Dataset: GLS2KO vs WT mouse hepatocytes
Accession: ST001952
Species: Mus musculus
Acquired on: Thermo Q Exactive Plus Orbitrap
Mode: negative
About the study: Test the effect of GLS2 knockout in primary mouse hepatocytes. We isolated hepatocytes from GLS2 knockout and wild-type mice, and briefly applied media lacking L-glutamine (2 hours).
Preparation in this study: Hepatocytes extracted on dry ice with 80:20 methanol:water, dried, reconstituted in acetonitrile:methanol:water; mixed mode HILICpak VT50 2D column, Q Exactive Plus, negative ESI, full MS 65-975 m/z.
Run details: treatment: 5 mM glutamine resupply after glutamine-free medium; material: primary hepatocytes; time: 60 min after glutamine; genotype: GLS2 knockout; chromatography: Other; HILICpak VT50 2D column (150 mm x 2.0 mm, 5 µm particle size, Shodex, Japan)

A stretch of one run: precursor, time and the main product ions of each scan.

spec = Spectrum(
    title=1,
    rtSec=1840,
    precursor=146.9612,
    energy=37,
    msms=[
    (60.825,660),
    (70.787,693),
    (103.842,750),
    (107.652,758),
    (108.352,686),
    (118.966,999),
    (119.766,644),
    (126.516,640),
    (134.200,682)
]
)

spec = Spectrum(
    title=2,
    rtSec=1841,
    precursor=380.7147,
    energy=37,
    msms=[
    (126.905,999),
    (380.714,109)
]
)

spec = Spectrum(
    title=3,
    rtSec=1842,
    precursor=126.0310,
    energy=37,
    msms=[
    (50.145,252),
    (62.832,199),
    (71.903,242),
    (100.071,272),
    (103.449,229),
    (126.031,999)
]
)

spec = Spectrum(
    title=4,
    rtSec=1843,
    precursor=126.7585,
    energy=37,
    msms=[
    (126.905,999),
    (127.051,6)
]
)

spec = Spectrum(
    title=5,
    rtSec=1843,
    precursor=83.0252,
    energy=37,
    msms=[
    (72.351,58),
    (77.082,28),
    (83.025,999)
]
)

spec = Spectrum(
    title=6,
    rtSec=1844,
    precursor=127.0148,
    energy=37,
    msms=[
    (126.905,999),
    (127.048,5)
]
)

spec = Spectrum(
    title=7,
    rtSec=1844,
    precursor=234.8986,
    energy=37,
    msms=[
    (85.004,257),
    (97.971,27),
    (126.905,999),
    (137.073,32),
    (138.071,29),
    (167.205,30),
    (234.899,39)
]
)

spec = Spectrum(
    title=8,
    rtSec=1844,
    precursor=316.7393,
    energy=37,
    msms=[
    (71.257,31),
    (112.986,50),
    (126.905,254),
    (316.740,999)
]
)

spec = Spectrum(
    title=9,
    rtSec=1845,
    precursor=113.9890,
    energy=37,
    msms=[
    (78.352,843),
    (83.669,999),
    (87.563,962),
    (100.449,844)
]
)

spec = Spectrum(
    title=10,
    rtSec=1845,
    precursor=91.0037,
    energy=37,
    msms=[
    (50.590,560),
    (63.119,477),
    (65.235,498),
    (72.508,999)
]
)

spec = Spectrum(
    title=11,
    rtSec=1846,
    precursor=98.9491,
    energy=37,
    msms=[
    (70.961,12),
    (82.954,42),
    (98.949,999)
]
)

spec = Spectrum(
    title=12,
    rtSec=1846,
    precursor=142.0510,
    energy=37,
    msms=[
    (93.681,999),
    (122.372,901),
    (131.770,820),
    (142.051,908)
]
)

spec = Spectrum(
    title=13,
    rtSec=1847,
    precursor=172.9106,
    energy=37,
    msms=[
    (54.041,27),
    (75.009,999),
    (108.929,28),
    (133.140,28),
    (154.947,312)
]
)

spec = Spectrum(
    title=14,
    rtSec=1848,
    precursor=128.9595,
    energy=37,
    msms=[
    (55.320,848),
    (61.296,967),
    (72.355,999),
    (78.412,860),
    (79.428,908)
]
)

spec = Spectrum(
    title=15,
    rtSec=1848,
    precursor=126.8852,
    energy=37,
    msms=[
    (126.905,999),
    (127.049,11)
]
)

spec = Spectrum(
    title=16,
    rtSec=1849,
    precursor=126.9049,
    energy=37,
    msms=[
    (126.905,999)
]
)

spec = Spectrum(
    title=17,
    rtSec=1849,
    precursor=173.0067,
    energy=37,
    msms=[
    (53.917,21),
    (55.004,23),
    (55.978,22),
    (75.009,999),
    (154.947,302)
]
)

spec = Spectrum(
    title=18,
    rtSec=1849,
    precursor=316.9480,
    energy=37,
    msms=[
    (112.986,209),
    (126.905,999)
]
)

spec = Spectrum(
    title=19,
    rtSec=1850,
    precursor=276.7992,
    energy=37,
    msms=[
    (126.905,999),
    (276.799,902)
]
)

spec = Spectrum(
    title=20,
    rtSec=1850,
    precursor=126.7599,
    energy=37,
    msms=[
    (126.905,999),
    (127.051,8)
]
)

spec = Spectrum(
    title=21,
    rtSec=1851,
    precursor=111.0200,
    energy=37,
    msms=[
    (76.778,578),
    (111.020,999)
]
)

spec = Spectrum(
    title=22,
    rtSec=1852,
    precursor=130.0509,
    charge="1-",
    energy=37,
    msms=[
    (67.880,839),
    (100.038,999)
]
)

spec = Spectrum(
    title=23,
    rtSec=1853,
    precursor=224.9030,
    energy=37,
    msms=[
    (126.905,999),
    (224.903,40)
]
)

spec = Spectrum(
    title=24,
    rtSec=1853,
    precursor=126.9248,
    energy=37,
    msms=[
    (126.905,999)
]
)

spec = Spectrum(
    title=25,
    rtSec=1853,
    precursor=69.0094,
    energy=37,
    msms=[
    (51.552,37),
    (69.009,999)
]
)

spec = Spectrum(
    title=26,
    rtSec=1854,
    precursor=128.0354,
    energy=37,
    msms=[
    (52.415,106),
    (72.105,97),
    (72.344,189),
    (82.831,108),
    (124.116,106),
    (128.035,999)
]
)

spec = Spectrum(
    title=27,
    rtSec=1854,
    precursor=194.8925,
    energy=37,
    msms=[
    (126.905,999),
    (194.893,44)
]
)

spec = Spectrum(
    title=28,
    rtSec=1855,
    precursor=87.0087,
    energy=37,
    msms=[
    (54.757,999),
    (60.256,934)
]
)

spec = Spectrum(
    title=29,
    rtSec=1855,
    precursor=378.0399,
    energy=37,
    msms=[
    (68.184,221),
    (102.056,319),
    (102.141,233),
    (110.394,275),
    (112.986,999),
    (134.581,265),
    (163.418,247)
]
)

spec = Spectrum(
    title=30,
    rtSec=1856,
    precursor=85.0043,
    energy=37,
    msms=[
    (57.993,43),
    (69.693,13),
    (72.090,24),
    (85.004,999)
]
)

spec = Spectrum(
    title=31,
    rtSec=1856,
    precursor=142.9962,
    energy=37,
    msms=[
    (52.542,41),
    (60.649,45),
    (72.354,84),
    (73.730,54),
    (75.009,999),
    (85.467,48),
    (85.776,50),
    (137.959,51)
]
)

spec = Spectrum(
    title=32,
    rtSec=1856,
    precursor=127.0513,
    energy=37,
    msms=[
    (126.905,999)
]
)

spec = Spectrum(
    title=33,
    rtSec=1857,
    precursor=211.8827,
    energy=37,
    msms=[
    (61.988,26),
    (87.899,23),
    (126.905,999),
    (130.093,25),
    (211.883,109)
]
)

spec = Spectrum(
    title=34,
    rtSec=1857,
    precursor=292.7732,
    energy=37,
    msms=[
    (72.917,44),
    (126.905,999),
    (194.228,52),
    (292.774,283)
]
)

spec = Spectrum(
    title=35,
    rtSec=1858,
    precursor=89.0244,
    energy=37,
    msms=[
    (57.236,34),
    (59.450,29),
    (64.217,34),
    (71.014,67),
    (77.942,30),
    (84.796,30),
    (89.024,999)
]
)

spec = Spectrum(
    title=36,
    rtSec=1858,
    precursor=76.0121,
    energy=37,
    msms=[
    (53.707,82),
    (63.081,76),
    (76.012,999)
]
)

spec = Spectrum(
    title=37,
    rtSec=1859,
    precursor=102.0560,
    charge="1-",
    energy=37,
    msms=[
    (71.528,152),
    (73.386,152),
    (89.100,149),
    (91.476,151),
    (99.850,161),
    (102.056,999)
]
)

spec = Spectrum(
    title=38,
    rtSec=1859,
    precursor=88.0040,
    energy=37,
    msms=[
    (72.354,999)
]
)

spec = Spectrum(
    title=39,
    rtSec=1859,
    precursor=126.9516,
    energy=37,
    msms=[
    (126.905,999),
    (127.049,6)
]
)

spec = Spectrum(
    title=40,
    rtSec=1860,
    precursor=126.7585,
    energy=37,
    msms=[
    (126.905,999)
]
)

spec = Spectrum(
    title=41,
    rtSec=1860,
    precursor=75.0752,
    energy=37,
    msms=[
    (72.993,999)
]
)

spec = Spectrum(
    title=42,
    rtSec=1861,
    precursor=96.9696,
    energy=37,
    msms=[
    (77.381,66),
    (78.959,999),
    (96.970,163)
]
)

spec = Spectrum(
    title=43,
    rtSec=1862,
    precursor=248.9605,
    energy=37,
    msms=[
    (75.009,23),
    (98.949,999),
    (112.986,479),
    (126.905,209)
]
)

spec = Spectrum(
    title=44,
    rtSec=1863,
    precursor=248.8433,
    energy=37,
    msms=[
    (53.027,21),
    (98.949,999),
    (112.986,430),
    (126.905,126),
    (248.844,178)
]
)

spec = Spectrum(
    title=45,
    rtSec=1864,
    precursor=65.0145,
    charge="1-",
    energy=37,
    msms=[
    (51.770,23),
    (65.014,999)
]
)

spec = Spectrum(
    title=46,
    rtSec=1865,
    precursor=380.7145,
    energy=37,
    msms=[
    (126.905,999),
    (380.714,115)
]
)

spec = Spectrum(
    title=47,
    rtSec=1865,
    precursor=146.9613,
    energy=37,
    msms=[
    (71.251,999),
    (76.418,174),
    (85.030,192),
    (104.720,170),
    (118.966,261),
    (119.048,192)
]
)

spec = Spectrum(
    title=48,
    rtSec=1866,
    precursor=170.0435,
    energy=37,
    msms=[
    (102.056,999),
    (149.077,45),
    (151.100,47),
    (156.132,55)
]
)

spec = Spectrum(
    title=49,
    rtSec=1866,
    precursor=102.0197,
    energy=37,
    msms=[
    (50.032,885),
    (88.114,999),
    (102.020,879)
]
)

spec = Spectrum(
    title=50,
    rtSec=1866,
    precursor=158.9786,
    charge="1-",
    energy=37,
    msms=[
    (54.912,97),
    (62.894,84),
    (102.989,487),
    (128.940,84),
    (130.984,999)
]
)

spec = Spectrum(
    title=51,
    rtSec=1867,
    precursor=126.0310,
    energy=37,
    msms=[
    (53.278,163),
    (58.801,141),
    (60.465,162),
    (60.597,161),
    (69.327,137),
    (72.514,304),
    (97.420,181),
    (126.031,999)
]
)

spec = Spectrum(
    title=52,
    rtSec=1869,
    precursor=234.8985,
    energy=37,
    msms=[
    (76.071,30),
    (85.004,269),
    (126.905,999),
    (140.884,36),
    (183.154,41),
    (234.899,46)
]
)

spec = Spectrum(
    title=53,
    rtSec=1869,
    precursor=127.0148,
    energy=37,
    msms=[
    (126.905,999),
    (127.049,5)
]
)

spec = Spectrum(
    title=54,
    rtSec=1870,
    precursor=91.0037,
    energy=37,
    msms=[
    (58.827,220),
    (62.205,225),
    (64.000,202),
    (64.444,189),
    (71.256,999)
]
)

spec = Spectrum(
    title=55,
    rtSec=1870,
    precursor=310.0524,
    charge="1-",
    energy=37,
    msms=[
    (102.056,999),
    (114.940,213),
    (126.905,506),
    (170.043,773),
    (174.077,458)
]
)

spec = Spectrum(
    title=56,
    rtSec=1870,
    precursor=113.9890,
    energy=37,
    msms=[
    (50.898,632),
    (56.000,662),
    (56.040,662),
    (65.013,664),
    (66.063,615),
    (67.956,679),
    (75.091,641),
    (80.009,740),
    (80.086,667),
    (82.065,999),
    (85.888,549),
    (87.085,675),
    (88.953,589),
    (92.025,589),
    (96.965,787),
    (103.030,704),
    (105.019,830),
    (108.069,716),
    (108.115,809)
]
)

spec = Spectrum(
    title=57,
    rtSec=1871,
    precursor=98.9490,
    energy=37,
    msms=[
    (82.954,41),
    (98.949,999)
]
)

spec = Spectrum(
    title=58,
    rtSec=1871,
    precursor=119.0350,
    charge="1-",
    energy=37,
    msms=[
    (72.993,400),
    (113.087,188),
    (119.036,999)
]
)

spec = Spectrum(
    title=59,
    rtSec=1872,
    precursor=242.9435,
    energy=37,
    msms=[
    (71.102,60),
    (118.966,319),
    (146.961,699),
    (150.145,34),
    (174.956,999),
    (175.079,29)
]
)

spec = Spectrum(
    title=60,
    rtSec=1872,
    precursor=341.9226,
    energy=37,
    msms=[
    (56.032,35),
    (112.074,44),
    (124.111,35),
    (126.905,999),
    (148.962,44),
    (173.144,36),
    (213.242,48),
    (256.317,37),
    (293.285,38)
]
)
